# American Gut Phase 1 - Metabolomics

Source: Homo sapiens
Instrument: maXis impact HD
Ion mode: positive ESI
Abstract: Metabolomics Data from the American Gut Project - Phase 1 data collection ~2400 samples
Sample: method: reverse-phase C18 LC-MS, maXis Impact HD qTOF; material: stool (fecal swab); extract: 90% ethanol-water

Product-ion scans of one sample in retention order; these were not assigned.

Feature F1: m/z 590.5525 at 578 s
308.292 38
324.289 39
525.494 16
573.545 18
587.503 23
587.539 20
588.428 29
588.506 30
588.555 19
590.549 100

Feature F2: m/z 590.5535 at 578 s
291.268 12
308.307 13
324.295 33
326.308 17
587.499 38
587.547 39
588.417 12
588.499 15
588.559 19
590.550 100

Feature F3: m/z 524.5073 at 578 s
238.254 14
250.253 54
251.257 17
264.269 52
265.270 15
282.278 17
488.491 14
506.495 100
507.497 39
522.597 18

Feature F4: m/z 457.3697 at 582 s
95.087 74
170.102 74
244.781 84
305.173 50
323.256 63
336.338 55
372.362 71
373.362 47
455.151 63
455.338 100

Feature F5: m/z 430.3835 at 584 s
137.059 8
163.110 15
164.082 12
165.090 100
177.089 12
191.106 7
205.123 13
219.136 7
311.290 7
430.377 63

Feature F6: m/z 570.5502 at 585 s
266.285 24
282.281 15
284.296 26
326.268 34
327.276 14
344.279 14
552.535 53
553.538 22
568.528 14
570.545 100

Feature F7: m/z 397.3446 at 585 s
85.100 6
123.078 7
133.066 7
159.120 8
205.198 12
285.217 11
341.295 7
379.380 8
395.402 7
397.348 100

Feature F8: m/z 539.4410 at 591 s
119.083 4
250.256 5
256.270 6
264.271 19
282.278 6
479.332 5
520.509 8
536.598 5
537.520 5
539.443 100

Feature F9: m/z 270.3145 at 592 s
168.051 8
224.094 7
226.258 5
232.126 5
270.317 100

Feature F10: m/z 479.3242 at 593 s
98.982 11
124.936 4
137.132 4
184.984 4
240.281 3
311.140 4
320.285 3
431.360 4
435.363 5
479.323 100

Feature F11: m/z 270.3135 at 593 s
83.085 4
85.100 3
113.131 3
147.016 3
187.073 3
227.751 3
231.116 3
253.147 3
268.272 5
270.316 100

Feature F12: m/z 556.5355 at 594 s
87.045 15
266.280 36
267.290 25
284.292 31
520.505 21
538.518 100
539.527 31
554.356 16
554.435 20
556.528 91

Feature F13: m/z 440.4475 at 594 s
87.044 8
127.938 12
203.125 9
293.291 8
422.344 11
422.407 10
438.285 14
438.391 10
438.506 57
440.448 100

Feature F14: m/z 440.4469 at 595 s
97.100 7
151.154 9
157.072 7
162.915 8
422.430 7
438.192 7
438.377 8
438.411 13
438.502 30
440.444 100

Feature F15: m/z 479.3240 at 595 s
97.101 3
98.985 20
124.937 4
156.185 2
158.103 3
177.129 3
311.136 4
404.363 3
431.354 6
479.327 100

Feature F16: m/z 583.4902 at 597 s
88.049 3
280.304 6
298.315 9
299.314 6
548.537 6
566.547 8
567.560 6
581.270 4
581.469 9
583.491 100

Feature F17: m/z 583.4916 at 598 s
149.131 3
264.267 3
283.277 4
296.299 3
298.310 10
548.537 4
566.550 5
567.570 4
581.479 6
583.490 100

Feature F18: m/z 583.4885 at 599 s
251.260 3
280.311 3
283.277 3
298.314 9
520.511 5
539.438 3
566.551 10
581.465 5
581.514 4
583.494 100

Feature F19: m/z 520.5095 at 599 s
236.245 4
252.268 16
264.268 100
265.273 28
282.281 17
283.279 5
479.341 4
490.498 4
502.493 11
520.512 52

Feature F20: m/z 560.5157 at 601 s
124.085 7
126.065 7
252.272 7
264.269 100
265.272 7
282.280 15
528.511 7
546.526 45
558.450 4
558.498 3

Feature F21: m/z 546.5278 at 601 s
252.271 7
264.270 100
265.277 26
282.280 8
479.319 25
528.524 10
542.725 7
543.387 10
544.407 8
546.526 41

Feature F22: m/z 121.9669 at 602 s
107.047 5
121.966 100

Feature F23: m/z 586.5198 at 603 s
111.115 4
251.237 5
280.304 7
494.056 4
548.549 5
566.536 10
567.567 8
583.400 9
584.561 26
586.521 100

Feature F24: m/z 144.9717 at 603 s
121.966 100
131.962 24

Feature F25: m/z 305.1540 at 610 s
91.053 20
121.103 6
163.046 4
170.040 8
181.080 8
201.049 4
212.243 9
237.111 5
303.143 8
305.155 100

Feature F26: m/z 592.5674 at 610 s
262.253 16
280.266 30
298.278 20
299.265 11
326.306 15
328.339 15
527.439 18
574.569 24
589.426 13
592.571 100

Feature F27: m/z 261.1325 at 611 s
90.979 7
259.286 4
261.132 100

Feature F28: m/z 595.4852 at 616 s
156.947 8
284.268 8
310.304 8
311.308 8
312.335 20
372.304 12
573.383 10
593.398 9
593.469 9
595.488 100

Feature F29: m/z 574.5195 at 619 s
195.096 5
221.139 4
242.275 5
278.290 4
365.126 5
495.603 6
560.538 5
571.429 8
572.407 10
574.521 100

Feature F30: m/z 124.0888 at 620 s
83.061 1
114.010 1
124.087 100
